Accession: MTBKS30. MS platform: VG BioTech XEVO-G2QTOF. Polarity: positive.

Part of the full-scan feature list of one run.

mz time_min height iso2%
205.080 5.16 4.1e1 -
481.205 5.17 9.1e1 -
510.176 5.18 2.9e2 -
510.197 5.18 2.0e2 -
361.093 5.18 6.1e1 -
179.083 5.18 4.8e1 -
197.096 5.19 6.9e1 -
155.087 5.23 1.0e2 -
493.173 5.24 3.9e1 -
509.185 5.24 1.8e3 -
491.178 5.25 2.8e2 -
511.191 5.25 1.8e2 -
311.150 5.25 5.6e1 -
197.100 5.25 3.9e1 -
509.180 5.25 1.6e3 -
171.085 5.26 6.3e1 -
195.085 5.26 4.3e1 -
511.199 5.27 1.6e2 -
185.096 5.27 4.1e1 -
201.089 5.28 2.6e1 -
592.145 5.30 1.4e2 -
187.073 5.30 5.7e1 -
493.189 5.31 4.0e2 -
475.150 5.31 5.8e1 -
475.173 5.32 2.2e2 -
493.197 5.32 2.0e2 -
592.172 5.32 1.4e2 -
591.169 5.36 1.2e2 -
173.094 5.39 2.4e1 -
565.207 5.40 7.5e2 -
566.219 5.40 3.7e2 -
403.232 5.40 7.0e1 -
125.062 5.40 5.6e1 -
125.059 5.42 4.8e1 -
431.219 5.43 1.3e2 -
151.074 5.44 1.1e2 -
251.135 5.44 7.8e1 -
491.162 5.46 1.0e2 -
527.195 5.51 1.7e3 -
509.196 5.51 2.9e2 -
528.211 5.52 2.0e2 -
463.172 5.52 1.5e2 -
464.193 5.52 5.8e1 -
529.204 5.53 6.5e1 -
463.183 5.69 7.1e1 -
509.202 5.69 9.2e1 -
510.190 5.70 7.9e1 -
492.174 5.70 5.2e1 -
509.179 5.71 4.2e2 -
609.164 5.83 5.7e2 -
483.203 5.84 1.6e3 -
465.190 5.84 1.5e2 -
512.197 5.86 9.1e1 -
483.195 5.91 9.8e2 -
485.207 5.92 1.4e2 -
511.191 5.94 9.0e1 -
492.178 6.03 1.8e2 -
491.174 6.05 5.6e2 -
510.168 6.07 1.2e2 -
423.308 6.29 6.8e1 -
169.084 6.31 8.1e1 -
510.179 6.32 1.4e2 -
491.155 6.33 3.8e1 -
509.183 6.33 6.0e2 -
566.212 6.42 7.4e1 -
567.211 6.43 4.6e1 -
553.248 6.45 1.2e2 -
295.173 6.46 4.1e1 -
517.228 6.47 2.2e2 -
535.242 6.47 1.4e2 -
554.255 6.47 1.1e2 -
517.221 6.48 1.5e2 -
493.179 6.60 4.2e2 -
493.190 6.62 1.6e2 -
527.193 6.62 9.8e2 -
465.150 6.62 9.9e1 -
509.184 6.63 6.6e2 -
491.174 6.63 2.3e2 -
393.237 6.84 2.6e1 -
533.226 6.92 1.6e2 -
494.188 7.71 2.6e2 -
511.196 7.72 1.7e3 -
171.077 7.72 8.6e1 -
387.148 7.72 7.1e1 -
512.193 7.73 4.1e2 -
209.097 7.73 6.0e1 -
451.192 7.73 4.3e1 -
131.085 7.73 3.9e1 -
279.107 7.73 2.5e1 -
493.187 7.73 1.0e3 -
513.212 7.73 1.3e2 -
495.192 7.73 8.0e1 -
433.170 7.73 6.4e1 -
494.177 7.74 1.6e2 -
476.169 7.74 9.0e1 -
401.180 7.74 3.5e1 -
159.080 7.75 6.3e1 -
97.100 10.90 5.2e1 -
267.264 10.92 6.1e1 -
109.100 10.93 8.7e1 -
111.083 11.22 3.9e1 -
143.125 11.27 7.9e1 -
101.074 11.27 4.5e1 -
142.123 11.35 4.8e2 -
84.082 11.38 4.0e1 -
111.082 11.40 5.7e1 -
143.123 11.64 4.4e1 -
111.081 11.65 7.1e1 -
142.122 11.75 3.0e2 -
142.125 11.76 2.9e2 -
101.068 11.79 8.2e1 -
143.123 11.79 5.5e1 -
338.342 11.88 4.1e2 -
101.072 11.99 4.8e1 -
142.123 12.02 3.9e2 -
143.132 12.07 4.9e1 -
143.123 12.07 3.0e1 -
103.953 12.16 4.2e1 -
142.122 12.21 3.8e2 -
111.079 12.32 5.0e1 -
103.955 12.39 4.0e1 -
101.072 12.43 3.4e1 -
103.955 12.60 3.7e1 -
97.971 14.11 6.4e1 -
97.970 14.34 4.3e1 -
97.969 14.56 6.2e1 -
